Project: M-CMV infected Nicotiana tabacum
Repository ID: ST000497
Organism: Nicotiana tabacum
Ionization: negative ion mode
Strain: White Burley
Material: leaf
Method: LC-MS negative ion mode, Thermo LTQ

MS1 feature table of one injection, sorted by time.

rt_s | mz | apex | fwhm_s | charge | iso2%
40 | 505.0 | 2.5e3 | 5 | - | -
40 | 963.8 | 2.4e3 | 3 | - | -
40 | 905.7 | 2.3e3 | 4 | - | -
40 | 741.0 | 2.1e3 | 5 | - | -
40 | 940.6 | 2.1e3 | 2 | - | -
40 | 877.9 | 2.1e3 | 2 | - | -
40 | 406.2 | 2.0e3 | 5 | - | -
40 | 731.9 | 2.0e3 | 4 | - | -
40 | 734.0 | 1.8e3 | 6 | - | -
40 | 600.0 | 1.8e3 | 4 | - | -
40 | 813.0 | 1.7e3 | 5 | - | -
40 | 627.0 | 1.7e3 | 8 | - | -
40 | 615.0 | 1.7e3 | 4 | - | -
40 | 747.8 | 1.6e3 | 6 | - | -
40 | 833.8 | 1.5e3 | 3 | - | -
40 | 349.0 | 5.5e3 | 3 | - | -
40 | 219.0 | 5.1e3 | 11 | - | -
40 | 554.0 | 5.0e3 | 2 | - | -
40 | 555.9 | 4.7e3 | 3 | - | -
40 | 575.2 | 4.4e3 | 2 | - | -
40 | 697.0 | 4.0e3 | 2 | - | -
40 | 322.1 | 4.0e3 | 4 | - | -
40 | 473.1 | 4.0e3 | 3 | - | -
40 | 270.1 | 3.9e3 | 5 | - | -
40 | 588.0 | 3.4e3 | 4 | - | -
40 | 459.2 | 3.4e3 | 2 | - | -
40 | 579.0 | 3.4e3 | 5 | 1 | -
40 | 348.0 | 3.2e3 | 7 | - | -
40 | 524.5 | 3.2e3 | 5 | - | -
40 | 386.1 | 3.2e3 | 5 | - | -
40 | 306.1 | 3.2e3 | 5 | - | -
40 | 542.1 | 3.1e3 | 3 | - | -
40 | 694.9 | 3.1e3 | 2 | - | -
40 | 653.8 | 2.7e3 | 3 | - | -
40 | 927.8 | 2.7e3 | 3 | - | -
40 | 407.0 | 2.5e3 | 7 | - | -
40 | 725.0 | 2.5e3 | 5 | - | -
40 | 737.8 | 2.3e3 | 6 | - | -
40 | 508.0 | 2.3e3 | 6 | - | -
40 | 710.0 | 2.3e3 | 4 | - | -
40 | 672.8 | 2.2e3 | 3 | - | -
40 | 860.6 | 2.1e3 | 3 | - | -
40 | 870.7 | 2.1e3 | 4 | - | -
40 | 432.0 | 2.0e3 | 7 | - | -
40 | 532.0 | 2.0e3 | 8 | - | -
40 | 654.9 | 2.0e3 | 3 | - | -
40 | 880.6 | 1.9e3 | 3 | - | -
40 | 629.1 | 1.9e3 | 5 | - | -
40 | 479.1 | 1.8e3 | 8 | - | -
40 | 428.9 | 1.7e3 | 7 | - | -
40 | 792.8 | 1.6e3 | 4 | - | -
41 | 487.1 | 5.6e3 | 2 | - | -
41 | 344.1 | 4.5e3 | 1 | - | -
41 | 377.2 | 4.5e3 | 3 | - | -
41 | 376.2 | 4.2e3 | 2 | - | -
41 | 500.1 | 4.1e3 | 3 | - | -
41 | 549.9 | 4.1e3 | 5 | - | -
41 | 380.3 | 3.9e3 | 2 | - | -
41 | 405.0 | 3.9e3 | 3 | - | -
41 | 542.9 | 3.6e3 | 3 | 1 | -
41 | 550.9 | 3.6e3 | 4 | - | -
41 | 408.0 | 3.5e3 | 4 | - | -
41 | 684.0 | 3.5e3 | 3 | - | -
41 | 541.0 | 3.5e3 | 4 | - | -
41 | 671.0 | 3.3e3 | 4 | - | -
41 | 724.2 | 3.2e3 | 4 | - | -
41 | 313.1 | 3.2e3 | 4 | - | -
41 | 581.0 | 3.2e3 | 4 | - | -
41 | 711.0 | 3.1e3 | 5 | - | -
41 | 107.1 | 3.0e3 | 3 | - | -
41 | 533.0 | 3.0e3 | 5 | - | -
41 | 314.4 | 2.9e3 | 3 | - | -
41 | 589.1 | 2.9e3 | 4 | - | -
41 | 722.8 | 2.8e3 | 5 | - | -
41 | 489.0 | 2.8e3 | 8 | - | -
41 | 336.0 | 2.8e3 | 4 | - | -
41 | 516.4 | 2.7e3 | 2 | - | -
41 | 670.1 | 2.5e3 | 1 | - | -
41 | 391.0 | 2.5e3 | 12 | - | -
41 | 692.9 | 2.5e3 | 5 | - | -
41 | 720.1 | 2.4e3 | 3 | - | -
41 | 729.0 | 2.4e3 | 5 | - | -
41 | 441.2 | 2.3e3 | 4 | - | -
41 | 788.2 | 2.3e3 | 2 | - | -
41 | 823.8 | 2.3e3 | 4 | - | -
41 | 537.0 | 2.3e3 | 9 | - | -
41 | 351.1 | 2.2e3 | 3 | - | -
41 | 682.0 | 2.2e3 | 4 | - | -
41 | 843.9 | 2.0e3 | 3 | - | -
41 | 758.9 | 2.0e3 | 2 | - | -
41 | 399.0 | 2.0e3 | 2 | - | -
41 | 582.1 | 2.0e3 | 3 | - | -
41 | 574.0 | 1.8e3 | 8 | - | -
41 | 202.0 | 1.8e3 | 9 | - | -
41 | 561.0 | 1.8e3 | 8 | - | -
41 | 981.5 | 1.8e3 | 3 | - | -
41 | 925.4 | 1.7e3 | 4 | - | -
41 | 357.2 | 4.5e3 | 3 | - | -
41 | 298.2 | 4.3e3 | 2 | - | -
41 | 353.2 | 4.3e3 | 2 | - | -
